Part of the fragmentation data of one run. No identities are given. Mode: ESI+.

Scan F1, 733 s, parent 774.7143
81.0704	4
83.0860	2
91.0580	2
95.0859	5
109.1021	2
112.0874	3
149.0449	3
154.1221	9
167.0555	3
172.1333	13
173.1364	2
182.1539	8
196.1706	3
200.1648	8
201.1682	2
210.1853	100
211.1886	38
212.1921	2
225.0426	5
226.0421	2
227.2128	6
228.1958	79
229.1994	30
239.0944	6
240.0951	5
474.4303	6
475.4345	11
493.4586	2

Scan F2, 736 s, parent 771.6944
81.0704	4
91.0585	2
93.0703	2
95.0858	5
109.1020	2
133.1013	2
149.0453	3
167.0558	3
175.1483	2
210.1853	100
211.1885	7
221.0840	5
225.0434	9
226.1797	2
226.2169	2
227.0228	2
227.2122	6
228.1959	82
228.2329	2
239.0950	11
295.1045	3
299.0628	6
454.4042	4
472.4163	10
474.4321	7
475.4359	2
490.4331	5
492.4532	3

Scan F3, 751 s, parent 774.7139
81.0705	4
91.0580	5
95.0861	3
109.1016	3
112.0874	4
154.1224	7
167.0558	4
172.1331	11
173.1370	3
182.1546	4
200.1651	4
201.1687	2
210.1853	100
211.1887	33
212.1917	2
225.0438	4
227.2126	4
228.1959	80
229.1993	28
239.0949	4
285.0082	4
299.0626	6
355.0699	7
356.0719	2
359.0302	3
474.4308	5
475.4327	10
493.4504	3

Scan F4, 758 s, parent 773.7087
81.0704	3
91.0582	2
93.0704	1
95.0861	4
109.1016	3
121.1011	1
154.1228	6
167.0557	2
172.1331	9
175.1479	2
182.1539	4
193.1585	1
200.1646	5
210.1852	100
211.1885	9
225.0427	3
227.2117	6
228.1958	78
229.1991	2
239.0946	3
285.0081	2
299.0616	3
355.0701	3
359.0255	2
474.4306	13
475.4328	1
491.4548	1
492.4474	6

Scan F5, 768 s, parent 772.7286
81.0705	2
83.0859	1
91.0578	2
95.0862	2
109.1016	2
121.1011	1
149.0448	2
154.1228	3
167.0557	3
171.1497	2
182.1543	2
192.1744	1
210.1854	100
211.1886	6
221.0842	2
225.0436	4
227.2117	18
228.1960	13
229.1990	6
239.0949	6
299.0617	2
474.4300	7
491.4577	12

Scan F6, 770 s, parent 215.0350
92.0372	1
104.9511	2
110.0715	1
121.9661	2
122.9617	5
124.9593	1
132.0559	1
133.0643	3
145.9772	3
147.0670	1
149.0815	2
149.9798	1
149.9974	5
150.9750	1
173.0823	9
174.0087	2
174.0771	4
174.0902	15
175.0975	2
187.0981	1
188.0916	1
188.1059	3
192.0020	13
192.0190	100
198.0774	1
200.0926	3
202.0148	1
215.0353	8

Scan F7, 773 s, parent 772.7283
81.0707	2
83.0860	1
91.0578	1
93.0704	1
95.0861	3
109.1014	2
133.1013	1
149.0449	1
154.1226	3
167.0554	1
171.1490	2
182.1542	2
209.2014	1
210.1853	100
211.1887	5
221.0841	2
225.0422	3
227.2117	15
228.1957	9
229.1997	3
239.0948	5
299.0613	2
474.4314	4
491.4580	11

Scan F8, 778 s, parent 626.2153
91.0579	59
149.0458	7
167.0559	14
179.0421	4
223.0638	46
225.0434	34
227.0227	8
244.8751	4
268.9786	15
281.0512	11
283.0296	6
285.0097	66
297.0832	5
299.0616	67
303.0213	13
355.0699	100
355.1123	7
359.0285	37
371.0998	29
373.0803	16
387.0010	4
404.2535	4
429.0892	14

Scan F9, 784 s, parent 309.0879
90.9772	24
113.9641	9
121.9663	2
123.9642	2
131.9743	2
138.9930	3
141.9587	10
159.9691	8
186.9911	2
202.8736	5
204.0193	4
210.0087	4
218.8681	2
220.8842	16
227.0356	15
228.0188	7
229.0147	10
230.8690	5
244.8717	3
248.8789	7
251.0359	3
257.8774	9
262.8808	6
268.0620	100
275.8896	2
280.9059	9
286.0523	2
309.0882	6

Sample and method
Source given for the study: environmental samples
Mass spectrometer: Q Exactive
Study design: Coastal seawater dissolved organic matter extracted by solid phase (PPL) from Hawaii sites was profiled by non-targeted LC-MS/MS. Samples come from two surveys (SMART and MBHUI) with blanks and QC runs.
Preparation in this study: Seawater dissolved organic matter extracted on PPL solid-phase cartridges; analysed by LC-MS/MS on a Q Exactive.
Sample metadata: setting: coastal survey (MBHUI); material: seawater dissolved organic matter (PPL extract); extract: PPL solid phase extraction
Data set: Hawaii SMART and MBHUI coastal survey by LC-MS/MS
